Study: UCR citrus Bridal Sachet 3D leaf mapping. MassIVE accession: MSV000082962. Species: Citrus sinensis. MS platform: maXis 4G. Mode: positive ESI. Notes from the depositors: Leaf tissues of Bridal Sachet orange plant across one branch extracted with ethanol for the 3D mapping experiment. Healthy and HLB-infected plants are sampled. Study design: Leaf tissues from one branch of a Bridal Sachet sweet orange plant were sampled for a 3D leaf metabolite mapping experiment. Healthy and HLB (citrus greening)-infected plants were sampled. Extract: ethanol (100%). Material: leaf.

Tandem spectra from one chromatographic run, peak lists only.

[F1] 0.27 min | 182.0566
Major	182.056
Moderate	136.072, 159.971, 165.053
Minor	109.026, 113.957, 119.047, 131.971, 135.082, 138.090, 141.167, 146.005, 163.057, 164.106

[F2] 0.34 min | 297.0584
Major	105.033
Moderate	175.113, 177.048, 264.068, 282.033, 291.132, 293.164, 294.034, 295.103, 297.059
Minor	88.039, 185.016, 231.045, 263.798

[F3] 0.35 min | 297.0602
Major	105.033
Moderate	149.076, 162.074, 190.055, 216.026, 231.926, 233.040, 252.067, 265.060, 291.134
Minor	98.983, 158.994, 175.107, 251.988

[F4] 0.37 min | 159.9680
Major	114.103, 141.952, 144.100, 150.093, 159.969
Moderate	113.963, 131.967, 140.116, 143.009, 144.063, 146.958, 148.975, 157.016

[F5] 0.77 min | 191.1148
Major	160.073
Moderate	105.036, 121.024, 136.951, 136.972, 141.960, 149.013, 150.978, 152.954, 157.046, 159.069, 165.056, 188.071, 191.115

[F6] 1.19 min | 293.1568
Major	293.159
Moderate	84.052, 105.037, 112.087, 118.029, 129.102, 149.019, 189.101, 208.069, 232.036, 234.117, 259.062, 277.972, 291.114

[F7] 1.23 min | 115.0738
Major	97.064, 115.074
Moderate	106.533

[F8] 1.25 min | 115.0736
Major	115.074
Moderate	90.947, 97.060
Minor	108.958

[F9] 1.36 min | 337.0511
Major	337.047
Moderate	105.030, 110.973, 127.038, 147.044, 187.021, 275.996, 322.149, 331.140
Minor	168.103, 177.050, 235.111, 243.111, 320.164

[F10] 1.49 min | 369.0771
Major	145.029, 177.054
Moderate	98.071, 138.969, 159.003, 175.088, 178.057, 188.138, 208.095, 215.016, 244.985, 268.076, 285.010, 353.017

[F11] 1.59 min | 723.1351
Major	177.055, 233.024, 409.074
Moderate	147.036, 163.023, 178.059, 259.108, 297.060, 315.056, 337.052, 353.018, 406.159, 409.173, 410.075

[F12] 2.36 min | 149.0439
Major	149.044
Moderate	148.012

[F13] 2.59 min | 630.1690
Major	303.083, 630.175
Moderate	85.027, 129.053, 153.017, 177.055, 178.057, 304.090, 449.144, 465.141, 476.116, 611.194
Minor	345.093, 466.148

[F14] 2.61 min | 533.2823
Major	533.286
Moderate	160.074, 177.053, 206.047, 207.065
Minor	146.058, 172.029, 173.056, 179.068, 205.132, 267.109, 308.183, 369.158, 520.289

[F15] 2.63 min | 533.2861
Major	533.283
Moderate	147.043, 160.079, 177.057, 207.066, 303.093, 308.158, 371.100, 376.979
Minor	158.980, 172.088, 204.105, 229.109, 272.083

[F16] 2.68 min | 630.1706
Major	303.085, 630.172
Moderate	129.055, 147.064, 153.016, 177.054, 195.029, 304.089, 377.053, 431.131, 449.141, 465.136, 476.110, 611.200

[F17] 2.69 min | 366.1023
Major	153.013, 301.070, 303.091, 325.075, 333.078, 334.081, 343.084
Moderate	154.022, 177.055, 185.007, 203.022, 326.007, 336.044, 359.042

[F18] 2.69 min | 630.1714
Major	303.086, 630.168
Moderate	129.055, 147.064, 153.017, 304.088, 431.134, 449.146, 465.141, 476.113, 611.201
Minor	177.054, 301.072, 466.143

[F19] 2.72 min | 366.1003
Major	153.016, 177.054, 301.077, 303.083, 325.079, 334.079, 343.086
Moderate	111.043, 129.054, 154.021, 219.019, 237.014, 325.301, 335.074

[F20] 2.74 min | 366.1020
Major	153.018, 303.082, 325.073, 334.079, 343.084
Moderate	85.027, 129.050, 170.996, 203.023, 237.031, 259.031, 301.070, 344.086, 359.055

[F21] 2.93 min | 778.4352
Major	778.434
Moderate	298.161, 750.443
Minor	157.102, 177.056, 209.140, 213.042, 265.153, 367.083, 480.236, 679.405, 691.369, 761.398, 762.413

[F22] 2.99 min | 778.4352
Major	778.429
Moderate	185.102, 351.211
Minor	140.080, 146.023, 177.074, 218.121, 304.050, 354.248, 393.707, 480.213, 521.200, 650.789, 693.975

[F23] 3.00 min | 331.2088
Major	331.208
Moderate	329.192
Minor	84.081, 121.030, 149.060, 243.157, 258.070, 274.068, 287.088, 297.061, 318.069

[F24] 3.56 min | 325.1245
Major	325.125
Moderate	177.054
Minor	207.060, 223.131, 275.112, 291.133, 292.142, 300.145, 305.246, 315.142, 316.164, 320.209, 320.947, 323.140

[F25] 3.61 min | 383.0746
Major	105.032, 367.266, 383.076
Moderate	106.035, 123.114, 165.054, 233.080, 233.167, 287.168, 361.093, 362.991, 366.130, 368.259
Minor	148.005

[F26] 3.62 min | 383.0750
Major	105.032
Moderate	367.268, 368.268, 383.077
Minor	95.050, 115.076, 117.090, 141.049, 190.901, 197.047, 286.952, 300.134, 336.091, 369.159

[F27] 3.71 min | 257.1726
Major	257.172
Moderate	202.042, 207.009, 209.007, 217.987, 239.158
Minor	135.044, 172.040, 177.046, 197.083, 200.153, 203.099, 207.050, 211.099

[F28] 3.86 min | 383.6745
Major	383.673
Moderate	317.108, 352.161, 368.663, 369.675, 374.673, 375.168
Minor	130.067, 152.094, 170.060, 287.120, 298.134, 320.150, 370.182

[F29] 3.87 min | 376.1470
Major	376.147
Moderate	170.058
Minor	95.085, 130.063, 182.030, 211.029, 221.081, 235.069, 237.073, 262.110, 284.090, 284.139, 286.105, 332.096

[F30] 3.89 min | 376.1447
Major	376.148
Moderate	130.063
Minor	170.061, 210.046, 215.086, 243.043, 283.113, 286.096, 299.100, 301.114, 306.072, 308.118, 327.170, 356.151

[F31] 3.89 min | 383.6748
Major	383.674
Moderate	374.666
Minor	140.985, 162.134, 260.066, 280.067, 281.070, 303.105, 313.071, 327.145, 340.166, 361.174, 361.674, 375.165

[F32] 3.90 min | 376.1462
Major	130.065, 376.149
Moderate	170.060
Minor	130.042, 131.069, 186.027, 225.007, 238.135, 241.080, 267.087, 328.150, 357.123, 362.141, 371.094

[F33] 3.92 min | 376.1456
Major	130.064, 376.146
Moderate	170.061, 279.077, 312.121
Minor	141.102, 146.056, 217.045, 228.071, 241.060, 266.090, 282.096, 298.072, 309.106

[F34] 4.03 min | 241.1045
Major	241.104
Moderate	147.119, 169.032, 181.127, 186.000, 223.132
Minor	89.059, 105.067, 114.080, 173.134, 191.037, 201.026, 201.165, 207.000

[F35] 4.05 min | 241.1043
Major	241.102
Moderate	84.042, 105.032, 109.099, 135.050, 146.024, 147.117, 162.097, 177.052, 199.100, 209.063, 219.018, 230.979, 231.923

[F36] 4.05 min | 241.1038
Major	241.103
Moderate	176.072, 177.086, 185.999, 193.014, 206.078, 217.819, 218.824, 219.018, 222.082, 233.047, 235.056, 237.074, 237.970

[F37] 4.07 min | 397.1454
Major	397.148
Moderate	91.042, 359.113, 381.283
Minor	177.049, 238.129, 245.194, 249.116, 261.105, 325.125, 361.423, 367.085, 382.140, 382.275

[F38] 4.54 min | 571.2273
Major	159.115, 323.172, 571.227
Moderate	117.067, 147.053, 177.128, 324.175
Minor	127.035, 131.080, 160.120, 267.138, 305.162, 325.180, 527.238

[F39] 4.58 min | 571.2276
Major	571.227
Moderate	159.116, 177.126, 323.180, 569.291
Minor	109.024, 115.053, 117.069, 127.037, 147.059, 160.118, 249.120, 324.176, 389.161

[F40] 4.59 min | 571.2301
Major	159.115, 323.173, 569.294, 571.227
Moderate	117.070, 132.009, 147.054, 177.127, 187.074, 263.202, 311.975, 312.047, 371.128, 535.897

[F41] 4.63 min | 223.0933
Major	223.093
Moderate	163.057

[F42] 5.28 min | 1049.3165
Major	365.097
Moderate	366.101, 707.209
Minor	335.048, 367.100, 708.215

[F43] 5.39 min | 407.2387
Major	407.240
Moderate	405.258
Minor	266.953, 288.920, 303.088, 326.179, 331.040, 341.056, 356.948, 367.117, 373.161, 378.442, 398.700, 399.107

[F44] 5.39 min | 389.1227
Major	389.126
Moderate	225.080, 233.039, 269.045, 271.033, 273.042, 313.070, 331.079, 356.082, 357.094, 359.077, 374.007, 374.099
Minor	300.070

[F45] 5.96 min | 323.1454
Major	323.146
Moderate	131.001
Minor	159.118, 260.892, 279.117, 311.124, 321.226

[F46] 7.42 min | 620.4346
Major	620.441
Moderate	89.058, 277.217, 603.399
Minor	131.076, 133.093, 221.133, 233.197, 257.168, 395.212, 487.813, 524.821, 541.510, 610.305

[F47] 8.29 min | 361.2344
Major	361.232
Moderate	89.059, 96.920, 163.073, 185.889, 248.967, 315.126, 359.206
Minor	151.038, 359.108

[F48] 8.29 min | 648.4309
Major	233.188, 648.421
Moderate	121.062, 130.089, 131.070, 133.082, 135.079, 163.117, 177.111, 209.112, 277.190, 321.237, 434.249, 561.326

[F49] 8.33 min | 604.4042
Major	604.405
Moderate	133.085, 147.081, 177.109, 178.105, 195.105, 233.195, 277.177, 277.214, 321.241, 471.333, 489.181, 491.297, 601.350

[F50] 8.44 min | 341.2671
Major	341.267
Moderate	189.043, 205.068, 236.936, 251.082, 316.989, 327.198
Minor	233.072, 259.193, 292.885, 329.906

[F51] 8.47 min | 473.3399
Major	133.085, 359.208, 473.346
Moderate	121.065, 177.109, 199.125, 217.180, 254.144, 310.928, 315.184, 411.224, 427.302, 467.307, 471.349

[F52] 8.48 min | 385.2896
Major	385.291
Moderate	271.151
Minor	89.057, 150.071, 165.093, 177.120, 218.100, 272.151, 326.005, 365.202, 365.719, 366.315, 371.222, 383.288

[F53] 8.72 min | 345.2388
Major	345.238
Moderate	278.098, 343.199
Minor	145.013, 149.013, 163.027, 189.043, 268.948, 302.019, 302.977, 327.201, 328.196, 343.090, 343.694

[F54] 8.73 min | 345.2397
Major	345.240
Moderate	343.187, 343.724
Minor	154.900, 173.042, 205.036, 207.016, 299.167, 299.218, 302.203, 327.200, 343.691

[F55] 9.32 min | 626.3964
Major	626.398
Moderate	199.095
Minor	119.089, 171.063, 183.097, 215.086, 246.115, 260.134, 419.227, 513.254, 520.296, 623.303, 623.438, 624.415

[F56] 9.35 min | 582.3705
Major	582.366
Minor	149.097, 185.073, 216.095, 221.147, 331.174, 342.742, 475.294, 488.199, 509.264, 511.274, 522.509, 526.509, 579.419

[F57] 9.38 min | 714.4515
Major	714.450
Minor	135.080, 171.061, 188.062, 259.110, 271.153, 315.171, 331.172, 367.056, 375.197, 625.395, 641.339, 710.507, 711.472

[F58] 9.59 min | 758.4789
Major	758.474
Moderate	234.190, 391.191
Minor	127.032, 141.053, 177.128, 218.080, 243.137, 387.230, 419.245, 507.258, 685.363, 754.477, 755.499

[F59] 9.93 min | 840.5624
Major	840.563
Moderate	191.108, 233.184, 277.212, 367.113, 824.546
Minor	87.042, 133.086, 163.075, 277.249, 279.156, 419.204, 564.224, 586.140

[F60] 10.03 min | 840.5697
Major	840.570
Moderate	121.055, 121.113, 122.072, 133.083, 147.082, 149.099, 209.046, 233.212, 244.158, 277.221, 551.295, 611.360, 835.358

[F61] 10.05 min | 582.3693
Major	582.370
Minor	169.083, 174.076, 216.098, 220.064, 243.123, 262.098, 347.218, 368.231, 510.274, 544.357, 559.081, 579.437, 580.379

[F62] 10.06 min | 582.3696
Major	582.370
Moderate	171.061, 529.115
Minor	119.086, 168.090, 195.020, 243.115, 303.144, 303.216, 324.190, 324.228, 347.119, 408.831, 579.434

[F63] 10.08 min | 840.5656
Major	233.191, 840.567
Moderate	89.059, 133.086, 209.118, 277.224, 824.553
Minor	90.047, 113.060, 171.043, 297.156, 303.238, 321.248, 419.234

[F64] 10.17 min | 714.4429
Major	714.443
Minor	155.070, 171.059, 199.090, 287.141, 288.144, 289.129, 306.129, 376.198, 435.224, 641.350, 643.396, 711.501, 712.507

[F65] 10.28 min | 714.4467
Major	714.448
Moderate	199.091, 711.504
Minor	121.063, 188.068, 215.091, 227.153, 234.187, 243.120, 347.157, 435.221, 641.354, 693.459, 710.489

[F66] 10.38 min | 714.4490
Major	714.448
Minor	141.067, 199.093, 201.076, 202.079, 246.113, 287.143, 304.146, 331.180, 347.167, 375.197, 641.347, 710.492, 712.484

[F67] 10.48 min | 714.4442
Major	714.444
Minor	89.002, 218.089, 234.191, 259.121, 304.247, 337.280, 347.162, 391.192, 463.244, 625.382, 642.357, 710.503, 711.493

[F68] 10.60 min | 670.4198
Major	670.421
Minor	135.108, 139.068, 143.036, 171.068, 188.057, 199.090, 257.133, 260.120, 287.149, 331.172, 597.338, 667.463, 668.537

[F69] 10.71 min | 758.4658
Major	758.470
Minor	133.083, 179.076, 233.206, 379.170, 391.188, 523.273, 646.349, 685.371, 699.400, 702.974, 737.491, 754.523, 755.488

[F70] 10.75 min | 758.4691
Major	758.473
Moderate	754.525, 755.528
Minor	132.068, 166.090, 185.085, 288.135, 331.180, 347.167, 375.200, 685.380, 700.547, 737.491, 756.520

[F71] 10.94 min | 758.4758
Major	758.474
Moderate	754.533
Minor	171.060, 199.092, 215.090, 287.146, 331.171, 419.218, 479.240, 507.266, 685.365, 754.489, 755.504, 755.547

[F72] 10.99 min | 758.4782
Major	758.473
Moderate	419.228
Minor	118.078, 169.080, 171.062, 183.101, 331.175, 435.224, 436.218, 479.254, 523.271, 685.363, 745.989, 754.518

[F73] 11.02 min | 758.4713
Major	758.470
Minor	125.050, 178.120, 199.096, 200.090, 227.126, 243.120, 375.194, 435.205, 493.336, 685.368, 694.880, 754.521, 755.473

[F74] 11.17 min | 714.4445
Major	714.445
Minor	133.086, 199.092, 233.198, 259.111, 287.141, 331.172, 375.198, 391.201, 435.219, 464.251, 479.250, 710.487, 711.496

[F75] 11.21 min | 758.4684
Major	758.468
Minor	127.039, 179.119, 227.118, 243.114, 257.141, 277.219, 435.215, 479.238, 507.268, 524.276, 754.520, 755.529, 756.563

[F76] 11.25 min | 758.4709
Major	758.473
Moderate	754.538, 755.545
Minor	133.085, 167.093, 171.060, 185.077, 271.154, 331.168, 391.192, 419.222, 479.239, 685.367, 756.545

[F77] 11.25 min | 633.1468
Major	633.151
Moderate	169.043, 223.067, 224.062, 225.043, 285.004, 286.047, 287.002, 299.062, 299.093, 300.071, 305.010, 346.996, 373.096

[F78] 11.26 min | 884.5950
Major	233.192, 884.590
Moderate	89.056, 140.073, 163.089, 277.214, 301.038, 303.149, 355.140, 365.261, 481.246, 507.284, 713.438, 714.471

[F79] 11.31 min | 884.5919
Major	884.591
Moderate	89.056, 133.087, 233.185, 277.214, 867.560
Minor	95.046, 162.996, 177.113, 193.121, 447.266, 463.253, 868.598, 869.570

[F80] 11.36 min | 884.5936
Major	884.598
Moderate	87.045, 89.056, 115.052, 121.064, 131.070, 133.087, 233.188, 259.208, 277.214, 278.222, 713.392
Minor	479.259, 671.465

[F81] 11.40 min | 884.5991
Major	133.085, 884.594
Moderate	87.047, 89.057, 121.062, 147.078, 149.095, 176.070, 233.190, 235.134, 278.214, 524.820, 597.325, 758.467

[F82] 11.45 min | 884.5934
Major	165.093, 847.347, 884.595
Moderate	122.072, 123.083, 133.084, 134.087, 173.095, 233.183, 271.162, 277.225, 714.455, 819.485, 867.565

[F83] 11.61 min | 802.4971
Major	802.503
Moderate	798.554
Minor	165.071, 259.117, 419.228, 463.242, 551.309, 567.299, 729.407, 730.403, 781.531, 782.534, 799.559, 799.597

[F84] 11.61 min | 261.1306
Major	108.049, 121.063, 155.942, 160.914, 215.110, 246.955, 251.044, 255.121

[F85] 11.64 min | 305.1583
Major	305.159
Moderate	285.821, 303.149
Minor	80.945, 127.038, 133.088, 219.083, 267.214, 271.161, 271.286, 272.159, 273.140, 276.855, 300.193

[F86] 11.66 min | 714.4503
Major	714.449
Moderate	262.253, 534.489, 696.546, 697.541
Minor	135.114, 199.093, 250.256, 280.259, 303.144, 419.214, 641.355, 710.499, 711.505

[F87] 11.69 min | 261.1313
Major	261.132
Moderate	136.030, 235.894

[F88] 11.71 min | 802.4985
Major	802.501
Moderate	798.554
Minor	133.078, 232.090, 234.188, 272.144, 273.134, 315.176, 375.193, 551.308, 729.400, 729.452, 781.513, 799.557

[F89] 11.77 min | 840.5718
Major	840.574
Moderate	87.045, 89.057, 133.085, 147.085, 171.058, 233.186, 277.217, 595.318, 669.421, 823.531
Minor	159.102, 234.190, 823.571

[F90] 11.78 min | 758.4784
Major	758.475
Minor	89.059, 234.100, 234.194, 235.188, 244.135, 276.123, 347.169, 419.227, 435.213, 507.283, 754.515, 755.408, 755.525

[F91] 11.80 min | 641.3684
Major	641.371
Moderate	419.267, 639.380
Minor	121.061, 170.053, 184.902, 187.106, 306.896, 312.152, 345.203, 432.750, 459.807, 582.360, 628.947
